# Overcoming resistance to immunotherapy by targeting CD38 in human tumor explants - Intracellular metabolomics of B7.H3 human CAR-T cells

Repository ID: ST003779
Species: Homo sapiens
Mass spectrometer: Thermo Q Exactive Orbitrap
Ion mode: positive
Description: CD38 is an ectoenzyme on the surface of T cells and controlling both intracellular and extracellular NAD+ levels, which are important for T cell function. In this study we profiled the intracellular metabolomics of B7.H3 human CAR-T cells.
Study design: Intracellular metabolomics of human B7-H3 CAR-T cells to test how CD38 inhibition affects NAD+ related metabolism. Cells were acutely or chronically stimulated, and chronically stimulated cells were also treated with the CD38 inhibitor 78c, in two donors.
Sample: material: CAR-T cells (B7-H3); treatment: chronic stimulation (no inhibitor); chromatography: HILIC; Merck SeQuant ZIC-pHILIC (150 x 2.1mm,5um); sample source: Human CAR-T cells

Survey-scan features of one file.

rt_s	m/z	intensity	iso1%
350	112.051	9.4e5	-
350	260.124	4.2e5	-
350	230.066	3.7e5	-
350	216.070	3.6e5	-
350	134.118	2.9e5	-
350	304.093	2.0e5	-
351	324.093	2.8e5	-
351	106.086	2.6e5	-
353	158.045	8.2e5	-
353	178.071	4.2e5	-
353	211.012	4.0e5	-
353	185.045	3.4e5	-
354	203.055	1.5e6	11
354	127.062	5.4e5	-
354	320.109	4.5e5	-
354	116.071	2.6e5	-
354	130.087	2.4e5	-
354	184.064	2.4e5	-
354	139.075	2.1e5	-
355	304.151	1.2e6	14
355	190.083	1.0e6	-
355	127.073	8.5e5	-
355	160.134	8.0e5	-
355	155.045	3.6e5	-
355	236.065	2.9e5	-
355	139.127	2.2e5	-
356	139.124	3.5e5	-
356	140.125	2.5e5	-
357	187.072	6.6e5	-
357	377.251	5.1e5	-
357	212.104	3.5e5	-
357	199.181	2.7e5	-
360	91.107	4.8e5	-
360	138.122	4.0e5	-
360	180.146	3.7e5	-
360	278.087	2.6e5	-
360	269.088	2.2e5	-
360	261.072	2.1e5	-
360	156.042	2.0e5	-
361	133.106	1.6e6	-
361	98.071	1.3e6	-
361	196.108	9.9e5	14
361	137.082	9.0e5	-
361	118.083	8.6e5	-
361	151.098	5.3e5	-
361	118.121	3.5e5	-
361	232.094	3.5e5	-
361	118.092	3.4e5	-
361	118.052	3.1e5	-
361	194.104	2.8e5	-
361	74.087	2.7e5	-
361	291.070	2.2e5	-
362	118.082	1.1e6	-
362	179.093	4.8e5	-
362	195.124	2.6e5	-
362	118.093	2.6e5	-
362	183.083	2.3e5	-
362	177.114	2.0e5	-
363	140.068	1.0e6	-
363	118.053	3.2e5	-
363	118.077	2.1e5	-
364	118.090	7.7e5	-
364	185.165	4.8e5	-
364	259.093	4.0e5	-
364	278.106	2.3e5	-
366	251.103	2.7e5	-
366	118.079	2.1e5	-
368	228.098	7.8e5	-
368	239.067	5.5e5	-
368	119.084	2.9e5	-
370	185.056	4.8e5	-
370	156.051	3.3e5	-
371	90.066	1.3e6	-
371	171.028	5.3e5	-
371	217.104	3.0e5	-
371	234.918	3.0e5	-
373	276.119	4.5e5	-
373	327.103	2.7e5	-
373	189.074	2.6e5	-
373	192.139	2.0e5	-
374	239.087	7.3e5	-
374	331.114	6.0e5	-
374	102.066	3.4e5	-
374	103.087	2.6e5	-
374	274.911	2.3e5	-
374	199.119	2.1e5	-
374	188.103	2.0e5	-
375	328.121	1.3e6	-
375	292.114	2.6e5	-
375	146.060	2.1e5	-
377	98.071	9.9e5	-
377	73.076	9.4e5	-
377	137.082	8.7e5	-
377	157.097	8.1e5	-
377	205.107	3.8e5	-
377	272.125	2.8e5	-
377	145.097	2.3e5	-
377	169.109	2.2e5	-
377	197.104	2.1e5	-
378	282.120	2.5e5	-
378	271.140	2.2e5	-
380	185.065	1.6e6	-
380	137.046	1.2e6	-
380	145.072	6.6e5	-
380	229.099	3.3e5	-
380	146.045	3.1e5	-
380	240.156	2.5e5	-
381	133.032	1.6e6	-
381	140.045	1.1e6	-
381	253.080	7.4e5	-
381	157.072	6.5e5	-
381	155.075	5.9e5	-
381	307.077	4.3e5	-
381	204.100	2.5e5	-
381	157.079	2.4e5	-
382	153.114	4.3e5	-
382	200.036	3.3e5	-
383	107.066	7.6e5	-
383	156.066	5.3e5	-
383	104.053	3.8e5	-
384	137.082	5.7e5	-
384	208.108	5.7e5	-
384	177.114	4.3e5	-
384	72.045	3.8e5	-
385	212.056	4.5e5	-
385	156.081	2.4e5	-
388	118.123	1.1e6	-
388	87.044	9.0e5	-
388	217.119	2.9e5	-
388	103.058	2.8e5	-
388	147.115	2.0e5	-
388	260.077	2.0e5	-
389	231.124	5.4e5	-
389	107.061	4.6e5	-
389	168.085	4.1e5	-
390	221.113	1.0e6	-
390	273.108	6.4e5	-
390	146.111	2.5e5	-
391	90.092	8.1e5	-
391	297.108	4.1e5	-
391	138.077	2.9e5	-
392	178.123	8.2e5	-
392	112.051	6.7e5	-
392	244.093	4.4e5	-
394	230.103	5.9e5	-
394	127.087	4.9e5	-
394	131.082	3.4e5	-
394	147.077	2.1e5	-
395	136.087	7.0e5	-
395	104.107	5.7e5	-
395	74.060	5.5e5	-
395	263.124	5.1e5	-
396	216.098	2.5e5	-
397	189.087	1.7e6	9
398	269.114	3.4e5	-
398	244.933	2.0e5	-
399	139.098	3.3e5	-
399	204.135	2.2e5	-
401	214.119	1.4e6	-
403	165.103	5.4e5	-
404	248.151	5.5e5	-
405	205.105	1.3e6	-
405	133.072	5.3e5	-
405	177.088	5.2e5	-
405	152.057	4.8e5	-
405	102.092	2.4e5	-
407	186.160	1.3e6	-
407	146.981	9.3e5	-
407	145.072	7.7e5	-
407	104.992	3.9e5	-
408	249.135	3.5e5	-
409	457.144	2.6e5	-
411	243.061	8.9e5	-
411	200.053	6.1e5	-
411	146.045	6.0e5	-
411	218.988	5.9e5	-
412	165.051	1.5e6	11
412	181.029	7.8e5	-
412	188.056	6.6e5	-
412	132.095	2.7e5	-
412	144.928	2.1e5	-
414	328.161	5.9e5	-
414	203.139	4.2e5	-
414	134.081	3.4e5	-
414	140.002	3.1e5	-
414	216.134	2.6e5	-
415	196.004	6.1e5	-
415	164.092	4.5e5	-
416	170.129	6.8e5	-
416	187.108	4.6e5	-
416	268.999	3.8e5	-
416	211.012	3.0e5	-
417	331.064	1.5e6	-
417	225.087	7.2e5	-
417	239.107	6.2e5	-
417	267.060	5.0e5	-
417	309.119	2.9e5	-
417	361.125	2.6e5	-
417	157.134	2.6e5	-
417	456.165	2.5e5	-
